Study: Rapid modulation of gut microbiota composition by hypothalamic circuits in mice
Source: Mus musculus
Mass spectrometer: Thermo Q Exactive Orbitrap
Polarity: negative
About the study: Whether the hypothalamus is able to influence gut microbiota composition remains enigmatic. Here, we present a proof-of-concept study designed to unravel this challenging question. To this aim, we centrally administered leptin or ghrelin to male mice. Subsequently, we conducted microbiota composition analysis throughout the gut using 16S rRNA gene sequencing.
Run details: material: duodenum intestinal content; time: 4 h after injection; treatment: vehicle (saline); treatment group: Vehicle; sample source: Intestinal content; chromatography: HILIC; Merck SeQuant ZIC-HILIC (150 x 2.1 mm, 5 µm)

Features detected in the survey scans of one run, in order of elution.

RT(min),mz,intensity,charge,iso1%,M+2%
9.43,391.2435,7.1e4,-,-,-
9.49,74.9403,9.5e5,-,-,-
9.49,91.9673,6.0e5,-,-,-
9.49,208.9351,5.3e5,-,-,-
9.49,127.9447,4.8e5,-,-,-
9.49,389.2464,3.1e5,-,-,-
9.49,331.4794,2.5e5,-,-,-
9.49,110.9182,2.2e5,-,-,-
9.49,84.9765,1.8e5,-,-,-
9.49,411.9834,1.8e5,-,-,-
9.49,125.0023,1.7e5,-,-,-
9.49,164.0130,1.2e5,-,-,-
9.49,132.9556,1.2e5,-,-,-
9.54,221.0935,7.1e5,-,-,-
9.54,361.0906,5.6e5,-,-,-
9.54,80.9657,3.9e5,-,-,-
9.54,210.9321,2.7e5,-,-,-
9.54,214.9472,2.5e5,-,-,-
9.54,200.9552,2.4e5,-,-,-
9.54,363.0879,2.2e5,-,-,-
9.54,92.9287,2.0e5,-,-,-
9.54,94.9259,1.9e5,-,-,-
9.54,153.8697,1.6e5,-,-,-
9.59,163.8406,6.0e5,-,-,-
9.59,221.9032,5.6e5,-,-,-
9.59,68.9958,4.9e5,-,-,-
9.59,134.8663,4.9e5,-,-,-
9.59,208.9865,3.9e5,-,-,-
9.59,130.9585,3.8e5,-,-,-
9.59,176.0290,3.4e5,-,-,-
9.59,409.1859,2.7e5,-,-,-
9.59,414.2355,2.4e5,-,-,-
9.59,293.0101,1.8e5,-,-,-
9.59,178.9782,1.4e5,-,-,-
9.59,237.0438,1.3e5,-,-,-
9.59,144.9930,1.2e5,-,-,-
9.59,341.1834,1.1e5,-,-,-
9.59,202.9527,8.6e4,-,-,-
9.59,117.0228,8.1e4,-,-,-
9.59,186.0779,6.7e4,-,-,-
9.59,127.0050,4.4e4,-,-,-
9.64,132.8691,9.2e5,-,-,-
9.64,116.0730,8.6e5,-,-,-
9.64,498.2892,7.5e5,-,-,-
9.64,512.2675,6.8e5,-,-,-
9.64,140.9871,4.8e5,-,-,-
9.64,86.0001,4.4e5,-,-,-
9.64,82.9546,3.4e5,-,-,-
9.64,515.2860,3.3e5,-,-,-
9.64,290.1176,3.1e5,-,-,-
9.64,316.1513,2.8e5,-,-,-
9.64,403.2198,2.7e5,-,-,-
9.64,136.8643,2.7e5,-,-,-
9.64,355.1988,2.2e5,-,-,-
9.64,83.0255,1.9e5,-,-,-
9.64,66.0098,1.5e5,-,-,-
9.64,445.2306,1.4e5,-,-,-
9.64,130.9312,1.4e5,-,-,-
9.64,163.0623,1.2e5,-,-,-
9.64,84.9912,1.1e5,-,-,-
9.64,174.0416,7.2e4,-,-,-
9.64,119.0247,6.4e4,-,-,-
9.64,118.0061,6.3e4,-,-,-
9.64,138.8613,6.2e4,-,-,-
9.64,172.9588,5.5e4,-,-,-
9.70,343.1987,5.2e5,-,-,-
9.70,294.1227,4.5e5,-,-,-
9.70,429.2353,3.7e5,-,-,-
9.70,324.1331,3.6e5,-,-,-
9.70,357.2145,3.5e5,-,-,-
9.70,393.1908,2.2e5,-,-,-
9.70,296.1195,1.2e5,-,-,-
9.70,84.9517,1.2e5,-,-,-
9.70,237.0617,1.0e5,-,-,-
9.70,271.9900,1.0e5,-,-,-
9.70,124.0416,8.6e4,-,-,-
9.70,137.0255,5.8e4,-,-,-
9.75,253.0959,9.0e5,-,-,-
9.75,245.1142,8.7e5,-,-,-
9.75,594.2405,8.4e5,1,24,-
9.75,187.8618,8.1e5,-,-,-
9.75,161.8436,5.6e5,-,-,-
9.75,263.0171,1.6e5,-,-,-
9.75,135.9722,1.5e5,-,-,-
9.75,340.1464,7.6e4,-,-,-
9.81,219.0814,8.4e5,-,-,-
9.81,330.1670,6.0e5,-,-,-
9.81,80.9656,2.5e5,-,-,-
9.81,385.2094,1.8e5,-,-,-
9.81,112.9891,1.3e5,-,-,-
9.81,111.0101,1.1e5,-,-,-
9.81,541.2991,9.3e4,-,-,-
9.81,125.0013,7.7e4,-,-,-
9.86,329.1829,8.8e5,-,-,-
9.86,293.1140,8.7e5,-,-,-
9.86,397.1828,7.5e5,-,-,-
9.86,179.0642,4.8e5,-,-,-
9.86,297.1187,4.5e5,-,-,-
9.86,292.1303,4.4e5,-,-,-
9.86,293.0486,4.1e5,-,-,-
9.86,386.6491,3.8e5,-,-,-
9.86,332.1828,3.7e5,-,-,-
9.86,386.2045,3.5e5,-,-,-
9.86,95.0146,2.8e5,-,-,-
9.86,107.0362,2.6e5,-,-,-
9.86,285.0823,2.3e5,-,-,-
9.86,215.0165,2.3e5,-,-,-
9.86,91.9906,2.2e5,-,-,-
9.86,224.9726,2.1e5,-,-,-
9.86,486.2357,1.7e5,-,-,-
9.86,405.1801,1.6e5,-,-,-
9.86,415.2193,1.5e5,-,-,-
9.86,88.9886,1.1e5,-,-,-
9.86,397.0933,1.1e5,-,-,-
9.86,99.0460,1.0e5,-,-,-
9.91,125.0257,6.2e5,-,-,-
9.91,322.1411,5.9e5,-,-,-
9.91,395.0963,5.3e5,-,-,-
9.91,362.1358,3.1e5,-,-,-
9.91,359.1937,2.8e5,-,-,-
9.91,373.2097,2.7e5,-,-,-
9.91,73.0296,2.5e5,-,-,-
9.91,306.9994,2.5e5,-,-,-
9.91,115.0413,2.1e5,-,-,-
9.91,401.2045,2.0e5,-,-,-
9.91,90.9939,1.3e5,-,-,-
9.91,159.0673,9.5e4,-,-,-
9.91,313.0774,9.0e4,-,-,-
9.91,686.3804,7.8e4,-,-,-
9.97,302.1720,5.4e5,1,24,-
9.97,223.0463,3.1e5,-,-,-
9.97,430.2308,3.0e5,-,-,-
9.97,365.1600,2.0e5,-,-,-
9.97,444.2460,1.8e5,-,-,-
9.97,470.2614,1.3e5,-,-,-
9.97,96.0099,1.0e5,-,-,-
9.97,134.0009,6.6e4,-,-,-
10.02,179.0361,4.1e5,-,-,-
10.02,226.0876,9.0e4,-,-,-
10.07,201.8027,8.3e5,-,-,-
10.07,182.0466,7.3e5,-,-,-
10.07,389.2463,5.0e5,-,-,-
10.07,193.8161,4.1e5,-,-,-
10.07,118.0240,3.5e5,-,-,-
10.07,90.9809,3.1e5,-,-,-
10.07,199.0384,2.4e5,-,-,-
10.07,82.9749,2.1e5,-,-,-
10.07,82.9697,1.9e5,-,-,-
10.07,317.0102,1.7e5,-,-,-
10.07,391.2435,1.4e5,-,-,-
10.07,196.8118,1.4e5,-,-,-
10.07,391.2625,9.7e4,-,-,-
10.07,135.0464,8.3e4,-,-,-
10.07,132.0314,6.5e4,-,-,-
10.07,179.0125,5.9e4,-,-,-
10.12,249.0914,5.4e5,-,-,-
10.12,229.0486,3.5e5,-,-,-
10.12,80.9772,2.9e5,-,-,-
10.12,296.9813,2.1e5,-,-,-
10.12,338.1486,1.9e5,-,-,-
10.12,346.1620,1.6e5,-,-,-
10.12,187.0386,1.3e5,-,-,-
10.12,300.1563,1.3e5,-,-,-
10.12,188.9428,1.3e5,-,-,-
10.12,157.9323,1.2e5,-,-,-
10.12,219.9689,8.5e4,-,-,-
10.12,377.0853,5.1e4,-,-,-
10.17,245.9842,9.2e5,-,-,-
10.17,351.1441,7.2e5,1,33,-
10.17,280.1069,3.5e5,-,-,-
10.17,68.9958,3.4e5,-,-,-
10.17,403.2198,3.0e5,-,-,-
10.17,267.9524,2.6e5,-,-,-
10.17,378.1636,2.4e5,-,-,-
10.17,390.8703,2.1e5,-,-,-
10.17,273.0199,2.1e5,-,-,-
10.17,439.1964,1.7e5,-,-,-
10.17,395.1705,1.5e5,-,-,-
10.17,102.9578,1.5e5,-,-,-
10.17,400.2200,1.3e5,-,-,-
10.17,72.9933,1.1e5,-,-,-
10.17,138.0209,9.9e4,-,-,-
10.17,92.9287,9.3e4,-,-,-
10.17,457.2410,8.4e4,-,-,-
10.17,145.0630,7.8e4,-,-,-
10.17,224.0416,6.9e4,-,-,-
10.17,63.9926,6.6e4,-,-,-
10.17,280.2362,6.5e4,-,-,-
10.17,146.9398,5.4e4,-,-,-
10.17,192.0345,5.1e4,-,-,-
10.17,476.2157,5.0e4,-,-,-
10.17,155.8668,4.5e4,-,-,-
10.17,177.0351,4.3e4,-,-,-
10.23,244.1303,7.2e5,-,-,-
10.23,140.9873,6.4e5,-,-,-
10.23,158.8477,5.0e5,-,-,-
10.23,221.9032,4.0e5,-,-,-
10.23,114.0573,3.9e5,-,-,-
10.23,254.0153,3.1e5,-,-,-
10.23,236.0778,3.0e5,-,-,-
10.23,558.2893,2.7e5,-,-,-
10.23,347.0748,2.1e5,-,-,-
10.23,320.1284,1.2e5,-,-,-
10.23,416.2150,9.8e4,-,-,-
10.23,372.1887,9.0e4,-,-,-
10.23,183.0062,8.6e4,-,-,-
10.23,157.0377,7.4e4,-,-,-
10.23,177.9139,6.9e4,-,-,-
10.23,165.0567,6.4e4,-,-,-
10.23,106.0239,3.5e4,-,-,-
10.28,287.0519,7.0e5,-,-,-
10.28,164.9872,3.8e5,-,-,-
10.28,189.8588,3.4e5,-,-,-
10.28,184.9934,3.4e5,-,-,-
10.28,166.8341,3.2e5,-,-,-
10.28,102.0288,2.5e5,-,-,-
10.28,258.1458,2.3e5,-,-,-
10.28,82.9546,1.9e5,-,-,-
10.28,405.1443,1.7e5,-,-,-
10.28,294.1225,1.4e5,-,-,-
10.28,594.2410,9.0e4,-,-,-
10.28,356.1056,8.2e4,-,-,-
10.28,185.9482,7.7e4,-,-,-
10.28,357.1041,7.4e4,-,-,-
10.28,91.0217,7.4e4,-,-,-
10.28,390.2497,7.2e4,-,-,-
10.33,173.0100,8.1e5,-,-,-
10.33,245.1143,6.1e5,-,-,-
10.33,98.9500,5.4e5,-,-,-
10.33,229.9374,5.3e5,-,-,-
10.33,259.8159,5.1e5,-,-,-
10.33,138.9719,5.0e5,-,-,-
10.33,236.9714,3.7e5,-,-,-
10.33,90.9819,3.5e5,-,-,-
10.33,389.2042,3.1e5,-,-,-
10.33,275.0535,2.9e5,-,-,-
10.33,233.9303,2.9e5,-,-,-
10.33,208.9351,2.5e5,-,-,-
10.33,425.1805,2.3e5,-,-,-
10.33,99.0096,2.2e5,-,-,-
10.33,186.9347,2.2e5,-,-,-
10.33,210.9837,1.9e5,-,-,-
10.33,302.0731,1.5e5,-,-,-
10.33,219.8459,1.1e5,-,-,-
10.33,175.9428,8.0e4,-,-,-
10.33,351.1526,7.6e4,-,-,-
10.33,245.9473,7.5e4,-,-,-
10.38,124.9563,4.7e5,-,-,-
10.38,151.0273,3.9e5,-,-,-
10.38,146.0470,2.5e5,-,-,-
10.38,248.9218,2.4e5,-,-,-
10.38,187.0984,2.0e5,-,-,-
10.38,203.9372,1.9e5,-,-,-
10.38,112.9890,1.8e5,-,-,-
10.38,222.0270,1.8e5,-,-,-
10.38,158.0833,1.6e5,-,-,-
10.38,258.8185,1.6e5,-,-,-
10.38,144.0313,1.6e5,-,-,-
10.38,172.0989,1.4e5,-,-,-
10.38,202.1093,1.4e5,-,-,-
10.38,253.8267,1.4e5,-,-,-
10.38,223.9005,1.4e5,-,-,-
10.38,256.8220,1.2e5,-,-,-
10.38,113.0006,1.1e5,-,-,-
10.38,172.9588,1.0e5,-,-,-
10.38,154.0157,1.0e5,-,-,-
10.38,90.9914,9.5e4,-,-,-
10.38,111.0101,9.5e4,-,-,-
10.38,90.9899,8.3e4,-,-,-
10.38,153.8697,7.0e4,-,-,-
10.38,371.1938,6.9e4,-,-,-
10.38,162.9834,6.6e4,-,-,-
10.38,109.0419,6.3e4,-,-,-
10.38,129.9376,5.6e4,-,-,-
10.38,84.0097,5.2e4,-,-,-
10.38,187.0733,4.7e4,-,-,-
10.44,87.0094,8.7e5,-,-,-
10.44,318.1671,5.3e5,1,14,-
10.44,129.0207,4.2e5,-,-,-
10.44,129.0570,3.7e5,-,-,-
10.44,154.9997,3.7e5,-,-,-
10.44,354.1440,3.6e5,-,-,-
10.44,191.0205,3.3e5,-,-,-
10.44,120.0138,3.1e5,-,-,-
10.44,249.9423,2.6e5,-,-,-
10.44,345.1781,2.5e5,-,-,-
10.44,146.0835,2.3e5,-,-,-
10.44,196.0752,2.1e5,-,-,-
10.44,145.0518,1.8e5,-,-,-
10.44,91.0147,1.4e5,-,-,-
10.44,96.9610,1.4e5,-,-,-
10.44,190.0552,1.2e5,-,-,-
10.44,90.9894,9.5e4,-,-,-
10.44,125.0024,8.9e4,-,-,-
10.44,186.0781,8.9e4,-,-,-
10.44,191.0570,8.5e4,-,-,-
10.44,174.0781,8.5e4,-,-,-
10.44,198.0714,8.4e4,-,-,-
10.44,168.9821,6.6e4,-,-,-
10.44,112.0247,6.2e4,-,-,-
10.44,137.0368,6.2e4,-,-,-
10.44,122.9770,5.5e4,-,-,-
10.44,460.2407,4.4e4,-,-,-
10.49,195.0517,5.8e5,-,-,-
10.49,274.1405,4.9e5,-,-,-
10.49,68.9958,4.2e5,-,-,-
10.49,301.1517,2.9e5,-,-,-
10.49,190.0188,2.4e5,-,-,-
10.49,227.0776,2.1e5,-,-,-
10.49,315.1676,1.9e5,-,-,-
10.49,313.2384,1.3e5,-,-,-
10.49,144.9246,1.3e5,-,-,-
10.49,112.0417,1.2e5,-,-,-
10.49,355.1986,1.2e5,-,-,-
10.49,218.1038,1.1e5,-,-,-
10.49,126.0321,1.0e5,-,-,-
10.49,387.1892,9.6e4,-,-,-
10.49,192.0675,9.5e4,-,-,-
10.49,141.0205,8.9e4,-,-,-
10.49,153.0206,6.2e4,-,-,-
10.49,289.0675,5.3e4,-,-,-
10.49,375.1886,5.2e4,-,-,-
10.49,228.0699,4.2e4,-,-,-
10.49,224.9719,3.8e4,-,-,-
10.54,219.0150,4.2e5,-,-,-
10.54,163.0412,4.1e5,-,-,-
10.54,129.0400,2.1e5,-,-,-
10.54,147.0134,2.1e5,-,-,-
10.54,125.0368,1.3e5,-,-,-
10.54,200.0937,1.2e5,-,-,-
10.54,131.0726,9.0e4,-,-,-
10.54,88.0046,7.8e4,-,-,-
10.54,122.0869,7.6e4,-,-,-
10.54,217.0656,7.6e4,-,-,-
10.54,94.9726,5.3e4,-,-,-
10.60,164.0726,6.4e5,1,12,-
10.60,151.0623,5.7e5,-,-,-
10.60,116.0730,5.2e5,-,-,-
10.60,91.0272,3.4e5,-,-,-
10.60,124.0417,3.2e5,-,-,-
10.60,258.1456,3.1e5,-,-,-
10.60,303.2328,2.6e5,-,-,-
10.60,178.0519,1.8e5,-,-,-
10.60,154.0587,1.8e5,-,-,-
10.60,189.0414,1.7e5,-,-,-
10.60,137.1057,1.3e5,-,-,-
10.60,295.2278,1.2e5,-,-,-
10.60,325.2385,1.2e5,-,-,-
10.60,297.2434,1.1e5,-,-,-
10.60,299.2591,8.0e4,-,-,-
10.60,281.2484,7.1e4,-,-,-
10.60,293.2123,4.7e4,-,-,-
10.65,148.0450,8.8e5,-,-,-
10.65,197.0674,7.4e5,-,-,-
10.65,90.9809,3.9e5,-,-,-
10.65,309.0229,2.2e5,-,-,-
10.65,327.2331,1.3e5,-,-,-
10.65,204.8901,9.1e4,-,-,-
10.65,292.1396,3.5e4,-,-,-
10.70,128.9548,5.3e5,-,-,-
10.70,286.8533,4.9e5,-,-,-
10.70,634.7272,4.6e5,-,-,-
10.70,128.9213,2.8e5,-,-,-
10.70,172.9866,2.7e5,-,-,-
10.70,203.1043,2.6e5,-,-,-
10.70,718.6899,2.4e5,-,-,-
10.70,202.8928,2.4e5,-,-,-
10.70,370.8151,2.3e5,-,-,-
10.70,128.9694,2.2e5,-,-,-
10.70,300.8781,2.1e5,-,-,-
10.70,288.8507,2.0e5,-,-,-
10.70,468.8007,1.7e5,-,-,-
10.70,145.9510,1.7e5,-,-,-
10.70,454.7761,1.5e5,-,-,-
10.70,142.9764,1.3e5,-,-,-
10.70,372.8126,1.2e5,-,-,-
10.70,84.9697,1.1e5,-,-,-
10.70,636.7258,1.0e5,-,-,-
10.70,456.7730,9.1e4,-,-,-
10.70,117.0571,6.2e4,-,-,-
10.70,156.0677,5.8e4,-,-,-
10.70,214.0492,5.5e4,-,-,-
10.76,632.7290,7.7e5,-,-,-
10.76,716.6904,3.7e5,-,-,-
10.76,384.8396,2.2e5,-,-,-
10.76,159.0309,2.1e5,-,-,-
10.76,375.2753,2.0e5,-,-,-
10.76,800.6527,1.9e5,-,-,-
10.76,552.7614,1.6e5,-,-,-
10.76,802.6510,1.5e5,-,-,-
10.76,132.9630,1.2e5,-,-,-
10.76,196.9476,9.9e4,-,-,-
10.81,128.9649,8.4e5,-,-,-
10.81,91.0277,4.2e5,-,-,-
10.81,128.9994,2.3e5,-,-,-
10.81,185.0939,1.8e5,-,-,-
10.81,280.9082,1.3e5,-,-,-
10.81,266.9500,6.2e4,-,-,-
10.86,91.0121,1.3e5,-,-,-
10.91,372.1891,2.2e5,-,-,-
